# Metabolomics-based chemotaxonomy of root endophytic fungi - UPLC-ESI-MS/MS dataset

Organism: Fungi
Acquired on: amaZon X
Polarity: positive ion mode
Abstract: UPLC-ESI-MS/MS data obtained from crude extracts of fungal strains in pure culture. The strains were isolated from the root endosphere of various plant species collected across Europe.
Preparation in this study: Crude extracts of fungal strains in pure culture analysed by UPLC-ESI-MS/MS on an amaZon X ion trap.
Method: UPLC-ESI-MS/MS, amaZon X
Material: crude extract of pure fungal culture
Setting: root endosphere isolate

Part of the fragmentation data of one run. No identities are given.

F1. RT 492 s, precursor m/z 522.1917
strong (>30%): 506.9107 507.8256
medium (5-30%): 303.0081 436.8659 447.7410 448.8972 461.8346 462.8960 463.7790 464.8554 491.8970 498.1157 505.8491 506.0478 506.5576
weak (<5%): 476.8654 479.8032 508.7879

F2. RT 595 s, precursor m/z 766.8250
strong (>30%): 749.3423 750.3901
medium (5-30%): 246.9774 264.9627 291.1004 292.1092 306.9903 322.8354 335.0326 401.1780 467.1155 632.0242 660.8977 705.1663 705.3397 706.4905 720.2723 748.8391

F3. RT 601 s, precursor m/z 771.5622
strong (>30%): 358.9283 454.8656 607.1780 653.2939 682.3968 685.2521 686.3809 690.4380 752.4897 753.1941 753.5525 754.5983
medium (5-30%): 436.7715 463.1471 549.2723 646.3940 754.1779 754.9337

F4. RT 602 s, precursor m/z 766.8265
strong (>30%): 323.1779 377.7343 424.9598 451.2407 520.9308 650.0555 661.2100 735.0851 747.1411 747.3918 749.2650 749.5161 750.7405
medium (5-30%): 625.2724 696.2414 731.1788 748.4291 765.2720

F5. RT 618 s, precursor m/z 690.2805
strong (>30%): 549.3927 550.4166
medium (5-30%): 671.3317 672.2862
weak (<5%): 397.0218 410.3041 503.1080 504.0404 527.0844

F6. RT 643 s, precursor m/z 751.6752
strong (>30%): 288.1786 339.2091 440.0847 462.1154 483.4280 552.3242 569.2118 570.1550 572.3652 573.4908 612.5844 632.0533 706.4799 709.1884 709.4583 711.4172 732.3970 733.5876

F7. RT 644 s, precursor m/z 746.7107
strong (>30%): 547.1262 548.1068 638.2406
medium (5-30%): 220.8968 301.0132 308.9321 346.9595 370.9948 404.0238 433.8341 458.7765 492.0221 515.1467 549.2719 663.1203 663.3265 702.3033 729.3730

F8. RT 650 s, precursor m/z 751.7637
strong (>30%): 552.3398 569.0757 609.0609 715.0120 715.3373 732.4909 732.7680 733.5406
medium (5-30%): 294.3366 429.1782 431.9905 455.0226 467.0230 552.4647 566.3204 570.2206 665.9706 711.3640

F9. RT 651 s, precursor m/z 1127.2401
strong (>30%): 1108.7402 1109.6577
medium (5-30%): 714.3772 843.4618 844.4258 1090.6531 1091.7500 1109.0068 1110.6334
weak (<5%): 595.2662 696.3285 715.3703 825.3839 826.4243 908.5511 909.6134

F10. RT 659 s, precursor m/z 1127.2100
strong (>30%): 1108.7119 1109.6785
medium (5-30%): 843.4309 844.4025 1090.6335 1091.7397 1110.6954
weak (<5%): 575.2190 714.3018 715.2186 794.9304 808.3267 825.4296 857.8033 909.4634 926.6351 956.2558

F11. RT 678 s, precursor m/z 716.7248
strong (>30%): 575.4091 576.4224
medium (5-30%): 503.1159 577.3687
weak (<5%): 391.0531 504.1088 505.1163 529.1467 576.1469 631.4324 634.1476 635.1747

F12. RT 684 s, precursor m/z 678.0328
strong (>30%): 229.9911 377.0530 481.0357 535.3368 563.3347 596.9895
medium (5-30%): 251.9595 280.0218 328.9170 329.9273 347.8993 380.0854 409.0956 425.2406 436.2846 581.1808 644.1479 676.3130

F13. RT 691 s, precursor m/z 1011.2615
strong (>30%): 481.1179 553.1335
medium (5-30%): 482.1283 554.0786
weak (<5%): 569.0741

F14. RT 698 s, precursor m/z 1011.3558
strong (>30%): 553.1301
medium (5-30%): 470.0259 481.0192 482.0612 554.0221 554.3586 581.1460 583.0848 606.3970 679.1312 680.3064 701.5267 844.9656 975.2188 983.3734 991.6320 992.7211 1009.7380

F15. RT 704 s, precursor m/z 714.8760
strong (>30%): 575.4308 640.4086 696.3813 697.3479
medium (5-30%): 254.9249 433.0962 641.3682 642.3237 695.5777 698.5038
weak (<5%): 255.9255 312.1445 313.1438 434.0416 434.9893 666.4995 677.5309 695.2061

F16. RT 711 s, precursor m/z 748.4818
strong (>30%): 354.0762 509.8268 510.0603 510.9746 688.4040 730.4370 731.3756 732.2481
medium (5-30%): 305.9905 460.6829 492.3375 591.2407 591.5498 592.5882 689.5237 701.2441 729.1477 731.6260

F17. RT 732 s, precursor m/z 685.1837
strong (>30%): 666.6154 667.5792
medium (5-30%): 631.6644 648.4951 667.1346 667.7880 668.6871
weak (<5%): 282.0964 283.0971 403.0892 625.5538 630.6104 647.9906 649.5299 649.7076 653.5771 668.3896 669.2366

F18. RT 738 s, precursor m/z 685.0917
strong (>30%): 666.6017 667.6834
medium (5-30%): 668.6154
weak (<5%): 265.0219 282.1196 383.0822 392.2122 427.2627 493.0856 537.1720 618.5925 630.5692 648.4073 648.6973 649.6146

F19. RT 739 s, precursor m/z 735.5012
strong (>30%): 522.2345 523.2499 589.3016 635.3065 636.2542 701.5198 717.4112
medium (5-30%): 282.0531 436.1046 524.4283 561.1976 634.3378 646.3665 655.1926 672.4118 702.2780 716.4290 733.4849

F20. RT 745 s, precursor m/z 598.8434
strong (>30%): 458.1742 459.1693
medium (5-30%): 215.9962 342.1322 442.2367 446.1867 460.2115 472.1774 473.2300
weak (<5%): 216.9566 298.0516 326.1407 420.1394 443.1512 447.2617 456.2478 540.2783 556.3934

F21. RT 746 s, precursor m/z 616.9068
strong (>30%): 301.0843 435.0098 599.4614
medium (5-30%): 232.9593 277.0532 336.0340 360.1797 360.9753 428.9544 472.0842 488.9807 489.2131 529.1471 587.6465 597.3705 598.1936 598.4973 599.6047

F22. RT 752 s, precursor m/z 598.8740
strong (>30%): 458.1640 459.1804
medium (5-30%): 217.1377 220.9593 298.0170 300.1464 312.1053 362.0531 362.9593 420.2213 443.1469 445.8340 460.1156 472.2910 474.1400 480.0846 485.1156 523.2094

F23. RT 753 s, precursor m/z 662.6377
strong (>30%): 380.1471
medium (5-30%): 381.1655 519.1174 524.2847 535.1487 539.2938 551.0968 607.3633
weak (<5%): 393.2037 468.0843 495.0931 496.1282 520.0841 523.2473 538.3663 552.0106 617.2327 620.4277

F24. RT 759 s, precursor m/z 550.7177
strong (>30%): 294.1098
medium (5-30%): 282.1762 282.9786 295.1337 300.1200 532.3035
weak (<5%): 301.1447 532.5616 533.3936

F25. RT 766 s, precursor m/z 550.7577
strong (>30%): 294.1059
medium (5-30%): 224.9294 237.1152 268.0216 282.1824 294.2736 295.2711 295.9901 300.1779 301.1185 351.1465 416.3969 490.2129 532.3936 533.5559
weak (<5%): 238.8344 298.1161 489.3028

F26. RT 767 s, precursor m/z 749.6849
strong (>30%): 341.1976 709.2951
medium (5-30%): 390.0222 422.1727 463.0334 478.7097 493.3188 494.1490 565.1159 568.4586 569.1608 569.6204 675.4908 689.2721 709.8054 730.9020 731.4904 732.3646

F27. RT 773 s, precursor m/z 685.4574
strong (>30%): 666.5757 667.6014
medium (5-30%): 648.5884 668.6253
weak (<5%): 282.1873 329.0334 506.2330 649.6260

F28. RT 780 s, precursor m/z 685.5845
strong (>30%): 666.6068 667.6033
medium (5-30%): 638.5265 639.5475 648.6686 668.5985 669.5573
weak (<5%): 282.0986 649.5098

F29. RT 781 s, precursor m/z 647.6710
strong (>30%): 441.0434 591.3127
medium (5-30%): 234.8553 272.8990 290.8942 329.0141 347.0594 385.0656 386.0108 422.9163 442.0466 459.1826 592.2950
weak (<5%): 247.1027 263.9601 347.9727 535.1885 628.4666

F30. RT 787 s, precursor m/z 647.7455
strong (>30%): 441.0948 591.3051
medium (5-30%): 234.9303 290.9533 329.0215 346.9579 385.0644 386.0594 423.0357 442.0680 535.2217 592.3314
weak (<5%): 189.1440 272.9158 348.1047 367.2450 443.1017 565.0658
